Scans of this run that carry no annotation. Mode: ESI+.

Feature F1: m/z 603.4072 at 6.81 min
strong (>30%): 603.4080
medium (5-30%): 270.9149 151.0705 301.1414 585.3354 331.1875 281.9832 401.2512 309.2186 527.2870 489.1926 330.8657 271.9858 409.2987 534.9744 409.7895 601.6942 155.0125 333.2056 275.1356 329.1900 527.2415 425.2399 561.3615 318.0298 459.2663 129.0918 601.3431 321.1393 261.1463 341.1592 295.1929 344.2799 504.2153 393.0982 547.3302

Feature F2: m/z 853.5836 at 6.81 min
strong (>30%): 853.5890
medium (5-30%): 528.2598 692.9155 213.0544 354.1834 390.8982 511.2835 117.0942 372.1803 233.1764 295.9961 89.0612 175.1312 208.0184 456.0768 815.0387 509.2404 717.4610 379.2352 176.1361 514.3356 753.0279 421.3464 524.2930 592.3201 524.1604 799.1248 513.0110 363.2795 309.1766 232.9897 684.3241 809.0173 473.2764 740.9504 793.0618

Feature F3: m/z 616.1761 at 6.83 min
strong (>30%): 616.1747
medium (5-30%): 557.1658 614.1855 117.0931 416.1351 372.1644 558.1682 516.7405 330.2038 547.2597 387.2550 308.2123 343.1480 328.2669 419.2390 229.2180 273.1472 371.1642 153.0018 307.2150 340.9936 157.0409 133.0812 154.0930 429.2084 197.0148 159.1153 459.2438 556.1967 607.2208 383.2635 183.0607 167.0939 319.2323 501.1171 212.1903

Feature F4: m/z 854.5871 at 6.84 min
strong (>30%): 854.5847
medium (5-30%): 129.0623 337.2706 407.2697 460.2542 120.0782 769.4088 259.1357 627.2712 388.1983 852.9815 207.9866 307.0582 184.0788 524.4510 518.3233 133.0858 529.2556 557.8057 798.0970 356.1609 851.7396 268.1014 113.9673 444.7364 534.2244 242.7568 355.2462 242.0511 561.2053 852.6520 457.1424 788.1030 833.3506 188.9244 796.9897

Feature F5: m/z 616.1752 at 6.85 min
strong (>30%): 616.1747 557.1623
medium (5-30%): 614.1713 185.1913 89.0621 340.2007 247.0494 556.5943 233.1104 273.2388 499.1470 86.0939 104.1220 459.2786 416.9906 150.1309 291.0740 293.0988 100.9997 217.1001 339.1858 438.3033 337.2848 446.3512 124.0398 178.1186 544.1511 140.0660 558.1667 331.1902 552.1666 308.1909 177.1145 327.1725 459.2459 557.0587

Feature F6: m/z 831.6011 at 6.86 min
strong (>30%): 175.1310 233.1731 117.0896
medium (5-30%): 518.3330 459.2453 313.2718 421.3412 164.1543 176.1370 157.1229 449.9829 145.0069 518.3995 699.4067 104.1047 115.0723 176.0658 329.2324 639.4770 291.2107 247.1118 267.0248 519.3184 519.1738 217.1031 517.0562 371.1680 349.2466 184.0866 251.1814 337.1679 616.1776 485.1941 507.2403 583.0324 478.4439

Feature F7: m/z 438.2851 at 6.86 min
strong (>30%): 438.2824
medium (5-30%): 419.2831 107.0881 173.0560 261.0171 306.6643 163.0077 331.2011 365.1982 133.0856 152.1103 185.1156 243.1871 428.7384 243.2522 384.2989 372.1754 142.9461 118.0003 181.0889 283.1737 327.0215 229.0582 272.2999 421.2351 221.1905 233.1711 273.2355 371.1637 403.0439 338.1761 212.1002 323.1328 211.0968 375.2920 397.1909

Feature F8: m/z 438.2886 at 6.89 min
strong (>30%): 438.2883
medium (5-30%): 232.1436 309.1692 213.0134 423.1553 123.0831 133.0835 327.2736 277.1501 372.1720 435.7814 177.1392 423.3183 184.0775 312.7903 267.1291 119.1064 203.1103 305.1696 306.2053 424.3134 436.2587 268.1958 337.1939 89.0573 245.1879 369.1677 308.0063 324.2848 395.2406 174.8992 254.1075 232.0315 237.1036 349.0278 381.1842

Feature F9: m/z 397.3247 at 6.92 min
strong (>30%): 379.3178 380.3177 296.2941
medium (5-30%): 297.2960 381.3131 140.0406 121.0650 78.0082 190.9247 205.1557 156.0886 131.0006 169.0762 91.0533 293.1884 157.0786 168.0722 213.0517 378.2993 321.3267 379.3692 171.0801 259.1427 382.2960 387.1424 137.1272 170.0702 228.9839 296.2392 132.9623 359.2936 382.3232 181.0923 315.1898 281.2662 358.0776

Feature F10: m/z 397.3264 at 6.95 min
strong (>30%): 379.3139 296.2948 380.3156
medium (5-30%): 236.9140 177.9731 231.1121 343.1740 127.1499 148.1189 265.1803 199.0711 307.1455 397.3246 380.3855 183.0393 213.0600 129.1482 370.2535 109.0972 145.0432 297.3037 381.3138 148.0584 384.4750 157.0336 159.1205 260.1128 382.3148 395.3200 168.0616 298.0926 136.0838 395.3477 287.1639 361.3987 167.0581

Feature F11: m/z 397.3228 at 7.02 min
strong (>30%): 379.3133
medium (5-30%): 154.0549 348.3633 296.2952 133.0674 380.3175 335.2073 355.2085 379.3986 276.9680 118.9220 156.0509 226.0747 331.1326 328.9694 381.3059 292.8949 382.3143 222.1466 321.3275 195.0748 378.1977 203.1471 147.0633 362.4117 239.1065 347.1251 297.2965 365.1491 377.6566 127.1184 309.8510 320.2025
weak (<5%): 291.0098 380.0478

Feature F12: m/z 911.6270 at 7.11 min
strong (>30%): 911.6221
medium (5-30%): 907.6955 908.6555 117.0935 281.9228 364.2610 177.1439 234.1773 629.0649 665.9719 425.1042 283.1859 329.1968 455.3930 233.1745 573.1494 295.0798 291.2101 449.1617 397.2984 528.5150 847.0643 525.8450 890.6549 529.0544 120.0956 300.9513 745.8436 526.2553 549.2426 602.3421 755.1777 782.9662 854.9567 547.1481 820.9904

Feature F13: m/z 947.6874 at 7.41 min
strong (>30%): 117.0916 175.1340 233.1751
medium (5-30%): 118.0932 291.2098 115.0802 133.0857 114.1434 159.1378 323.0973 491.1897 389.2876 429.0763 945.9840 483.3790 616.2570 99.0772 268.0101 640.4731 277.1797 271.0059 818.4229 211.1288 309.2319 292.8370 693.7986 301.0994 425.3046 483.3440 666.5460 349.2579 415.0325 493.3773 943.9980 117.0349 656.0208

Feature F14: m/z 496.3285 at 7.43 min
strong (>30%): 496.3288
medium (5-30%): 117.0910 242.2823 356.7129 186.1264 301.1425 233.1747 367.7524 114.0650 389.2553 303.0034 367.0665 241.1645 271.2485 165.0958 429.2775 371.2311 435.3669 291.2137 384.2412 157.0086
weak (<5%): 184.0951 175.1337 423.2457 331.2126 335.2987 347.2182 445.3699 241.1954 431.2868 326.9215 401.2190 433.2541

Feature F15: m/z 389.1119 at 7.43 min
strong (>30%): 225.0425
medium (5-30%): 226.0448 223.0656 299.0606 191.1084 212.1788 266.9982 207.0313 229.0467 255.0847 283.0413 113.0714 191.1552 194.1322 209.0085 221.1495 299.1678 149.0200 191.0013 191.0343 257.1461 310.2784 225.0062 241.0935 177.1678 227.0435 97.0968 149.0469 151.0240 247.0092 349.1544 227.0210 243.1411 285.0154 210.9933 267.0741

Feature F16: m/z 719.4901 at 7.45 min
strong (>30%): 719.4919
medium (5-30%): 184.0745 216.8106 279.1959 716.4145 301.1392 217.1181 245.1413 266.1846 630.3819 165.0983 421.2318 717.4975 133.0844 247.1029 577.5123 321.2387 442.5091 131.0686 377.1820 715.1991 575.1978 389.1939 477.0023 353.2745 465.3436 689.1732 399.2424 438.2042 300.8376 355.1938 555.4141 688.5315 367.2722 371.2677 376.1558

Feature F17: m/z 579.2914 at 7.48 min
strong (>30%): 301.1402
medium (5-30%): 439.3218 577.3658 577.3199 302.1443 184.0746 99.0417 245.0852 86.0977 306.2159 156.0734 411.0293 133.0789 155.0049 210.9672 548.3997 577.0536 288.0470 576.4104 293.2217 517.1654 285.0387 437.3224 440.1329 140.0685 187.1145 374.9037 120.9423 180.1462 487.3295 501.3575 395.0076 274.8122 277.1270 363.0215 303.1493

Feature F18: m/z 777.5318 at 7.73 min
strong (>30%): 777.5308
medium (5-30%): 341.3090 345.2388 120.0824 353.9133 577.2919 261.2164 544.3288 291.1928 381.1765 220.1040 475.2332 206.1956 367.2602 184.0694 355.2758 603.5276 730.6337 409.1289 645.3420 121.0668 179.1096 323.2652 127.1497 773.5602 207.1158 388.2724 449.2750 655.0436 124.0930 146.9837 383.1854 739.3317 707.5318 721.4691 125.0048

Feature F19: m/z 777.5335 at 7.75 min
strong (>30%): 777.5346
medium (5-30%): 86.0977 421.2430 329.2292 427.7147 491.0269 465.2447 341.3129 446.8979 637.4134 760.3102 473.1373 681.4556 449.7642 597.4876 602.7424 440.3038 413.1599 453.3505 680.9834 769.3149 155.0840 183.2167 275.1549 469.9387 497.3816 630.9407 409.3101 516.2209 524.3644 433.2413 89.0610 447.2089 591.3665 707.5428 405.2903

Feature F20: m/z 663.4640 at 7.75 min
strong (>30%): 663.4658 184.0734
medium (5-30%): 367.2631 153.0036 323.2592 391.2980 661.4370 133.0904 366.2596 478.3228 319.2272 185.0699 549.6711 368.2631 359.2701 211.1144 171.1031 395.1788 134.0975 329.1959 294.3188 381.1881 489.3457 186.0772 345.2538 367.2209 500.2719 135.0814 469.9731 487.2504 622.0296 643.5739 232.9408 415.1745 525.3754 335.2620

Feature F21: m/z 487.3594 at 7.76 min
strong (>30%): 487.3605
medium (5-30%): 387.2666 485.3509 140.0687 217.9536 171.0105 214.9879 415.2798 86.0958 371.2905 411.2794 245.1007 269.1537 142.9415 165.0905 181.1052 337.2487 190.0929 209.1952 191.1028 471.3230 239.0543 484.3543 239.1066 347.1327 379.1572 343.2194 218.9508 223.1136 300.0243 472.4586 289.2015 385.2195 348.2669 387.1923 442.2831

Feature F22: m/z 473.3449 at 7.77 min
strong (>30%): 473.3485
medium (5-30%): 242.1461 235.9816 239.1188 171.0202 189.0829 205.1069 160.0067 307.1105 324.3852 233.1836 257.0981 120.0498 173.0589 137.0084 323.2047 401.3820 426.4987 297.3687 121.0147 313.1808 167.0554 371.9574 385.2547 83.9932 131.0868 470.3310 135.1138 160.9309 389.1742 452.2297 350.2657 423.2904 368.3013 93.0691 228.9773

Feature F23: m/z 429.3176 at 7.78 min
strong (>30%): 429.3185
medium (5-30%): 325.3382 184.0761 324.3300 373.2313 107.0903 196.9284 121.1041 158.1189 87.1003 190.1697 193.9493 296.2249 316.2665 357.2272 278.2500 213.0338 111.1162 136.9268 157.0833 365.2405 373.2927 175.0020 329.1932 371.1755 107.0656 105.0309 242.2862 340.9605 380.3853 427.2809 280.0435 409.1052 426.3484 343.2659 381.1688

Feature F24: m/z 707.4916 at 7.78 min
strong (>30%): 707.4924 366.3004 367.2675
medium (5-30%): 184.0729 365.2367 134.0898 346.2149 242.2769 705.4410 381.2814 390.9763 461.1506 159.0702 363.2455 389.2252 222.1438 345.2428 151.0752 365.2747 667.2909 101.0438 284.9615 321.2350 351.1852 226.9544 341.2931 387.2746 154.9356 370.8694 386.1878 368.2670 385.1689 411.2510 455.1852 365.3165 381.1766

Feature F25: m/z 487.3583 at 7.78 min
strong (>30%): 487.3613
medium (5-30%): 121.0363 311.2209 138.0036 122.1015 213.1615 469.3658 256.2606 430.3170 444.3885 476.3078 132.9666 137.0036 295.2779 329.1680 219.9833 485.3626 159.0301 291.2237 213.0048 176.0632 443.3164 485.1116 233.1077 204.1827 343.2217 387.2472 417.1860 371.1183 134.8806 224.0797 415.2718 437.1769 217.1678 348.1817 368.1068

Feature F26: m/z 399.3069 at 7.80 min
strong (>30%): 399.3069
medium (5-30%): 184.0732 137.0593 166.9422 123.0257 259.1418 339.2263 159.0074 397.2291 365.2097 384.3419 213.0336 296.2978 262.2487 148.0049 188.0782 224.1599 168.0382 144.9615 301.1786 379.3195 353.3040 55.0246 309.1515 291.2268 375.1574 142.0871 155.0122 201.1855 363.1688 201.1066 123.1161 209.1318 281.0387 226.9482 246.9964

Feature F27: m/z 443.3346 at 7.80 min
strong (>30%): 443.3326
medium (5-30%): 345.1992 399.2260 186.9975 99.0792 239.2048 149.1340 272.8645 339.2848 357.2231 213.0075 147.1139 332.2911 340.1532 416.1509 255.1573 390.3433 173.0195 338.2604 371.3286 371.2404 375.2306 299.0676 329.2109 397.4644 409.2334 335.0398 364.3289 241.0561 342.1174 413.1959 343.3024 441.3051 331.1904 341.2319 441.3385

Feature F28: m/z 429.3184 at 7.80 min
strong (>30%): 429.3191
medium (5-30%): 214.1433 194.1014 195.0091 218.0004 324.3364 413.2682 264.9306 269.1242 409.1812 272.7529 156.9984 123.0301 281.0087 330.1927 387.2507 154.9825 193.1499 351.1961 411.2606 86.0976 137.0127 325.3271 371.2080 394.3438 125.0003 180.0580 414.2715 371.1830 347.2361 427.3157 383.2710 99.0812 338.2092 252.1465 228.1567

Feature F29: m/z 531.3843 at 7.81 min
strong (>30%): 531.3846
medium (5-30%): 143.0170 82.9923 457.4055 353.0126 523.3630 350.2765 115.0819 511.3318 312.2595 187.1497 228.0876 497.2909 143.1174 239.1402 270.1230 205.1978 154.0879 300.1480 493.3507 274.1598 473.3488 151.1557 163.1194 142.9462 347.2139 463.2742 207.0643 269.1829 417.2831 366.4112 528.3309
weak (<5%): 373.7688 452.9905 515.3943 299.2774

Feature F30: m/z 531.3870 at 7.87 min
strong (>30%): 531.3853
medium (5-30%): 479.2184 359.2976 293.2384
weak (<5%): 499.8047 239.1863 161.0947 172.8705 368.2932 207.1015 136.9336 233.1469 242.1429 398.0154 296.2827 346.7214 183.1197 124.9381 180.8403 259.0874 188.9352 291.2335 155.1136 527.1124 388.2520 195.0053 341.3090 226.9452 495.2157 205.1494 314.2860 395.1612 395.9203 527.3314 228.2377 299.1432

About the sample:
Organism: Mus musculus
Instrument: maXis
Health: healthy
Method: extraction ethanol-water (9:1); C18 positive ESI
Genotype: specific pathogen free
Extract: ethanol-water (9:1)
Sex: female
Project: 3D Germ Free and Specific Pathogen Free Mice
